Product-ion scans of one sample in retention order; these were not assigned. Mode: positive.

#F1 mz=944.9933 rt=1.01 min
408.871 400 | 462.739 205 | 490.660 170 | 512.896 180 | 587.894 200 | 596.553 225 | 652.850 215 | 674.625 275 | 693.754 160 | 710.446 210 | 750.679 165 | 843.759 180 | 869.943 165 | 944.990 999

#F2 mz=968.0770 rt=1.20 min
303.217 92 | 512.792 129 | 660.746 92 | 668.448 108 | 685.563 92 | 696.568 110 | 787.027 134 | 874.992 108 | 919.582 129 | 920.758 132 | 922.012 999 | 922.152 120 | 923.007 339 | 924.030 172

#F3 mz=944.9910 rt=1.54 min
115.042 396 | 221.087 240 | 440.999 441 | 464.943 311 | 557.935 279 | 577.920 350 | 637.290 273 | 643.684 260 | 705.743 344 | 787.669 286 | 794.518 220 | 795.818 260 | 805.927 273 | 945.000 999

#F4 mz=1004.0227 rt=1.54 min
201.017 143 | 439.373 94 | 537.443 87 | 626.681 80 | 659.755 118 | 706.614 92 | 754.786 101 | 876.274 118 | 943.983 999 | 944.084 115 | 944.280 92 | 944.981 221 | 946.003 106 | 949.810 94

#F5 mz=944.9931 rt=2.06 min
63.096 336 | 140.962 488 | 413.268 358 | 480.489 435 | 578.872 473 | 657.970 297 | 658.653 320 | 717.654 480 | 769.625 313 | 771.949 389 | 787.753 358 | 836.931 450 | 941.845 389 | 944.993 999

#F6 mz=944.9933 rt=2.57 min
277.100 704 | 370.245 760 | 409.896 647 | 436.357 661 | 447.910 591 | 468.714 675 | 475.677 661 | 530.846 563 | 563.772 802 | 563.871 760 | 768.787 563 | 801.020 577 | 889.950 985 | 944.979 999

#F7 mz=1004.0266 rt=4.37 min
223.132 110 | 227.101 122 | 458.064 113 | 505.280 145 | 596.266 122 | 613.056 131 | 622.905 127 | 636.122 110 | 670.928 171 | 745.416 136 | 858.123 122 | 943.996 999 | 944.175 127 | 945.000 113

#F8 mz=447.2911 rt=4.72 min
71.971 147 | 132.104 100 | 149.029 132 | 152.997 147 | 242.101 116 | 262.867 127 | 265.015 109 | 274.980 147 | 276.968 127 | 330.948 109 | 363.059 156 | 389.189 114 | 445.289 163 | 447.293 999

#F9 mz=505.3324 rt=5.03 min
91.054 101 | 172.010 123 | 201.068 90 | 224.008 96 | 261.953 125 | 276.951 96 | 306.915 106 | 324.908 96 | 336.263 99 | 347.869 90 | 351.009 116 | 364.883 97 | 486.152 108 | 505.335 999

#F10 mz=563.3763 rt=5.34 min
140.069 119 | 165.150 113 | 207.119 119 | 225.104 121 | 270.934 119 | 282.183 154 | 285.089 141 | 289.076 160 | 362.154 113 | 374.826 147 | 389.145 115 | 424.488 113 | 426.813 119 | 563.377 999

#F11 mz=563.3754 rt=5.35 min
140.083 60 | 146.975 63 | 158.900 70 | 177.004 81 | 188.076 63 | 229.119 58 | 261.114 75 | 304.139 60 | 331.219 76 | 389.797 62 | 404.901 74 | 406.859 58 | 433.000 61 | 563.373 999

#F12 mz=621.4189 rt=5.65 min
107.050 176 | 129.101 125 | 217.080 127 | 233.068 125 | 284.938 146 | 321.212 193 | 330.995 144 | 404.865 119 | 411.206 115 | 441.852 112 | 453.959 125 | 456.924 121 | 517.132 110 | 621.416 999

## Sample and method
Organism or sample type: Mus musculus
Mass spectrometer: maXis
Health: healthy
Extract: ethanol-water (9:1)
Genotype: germ free
Method: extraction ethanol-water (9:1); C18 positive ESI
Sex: female
Dataset: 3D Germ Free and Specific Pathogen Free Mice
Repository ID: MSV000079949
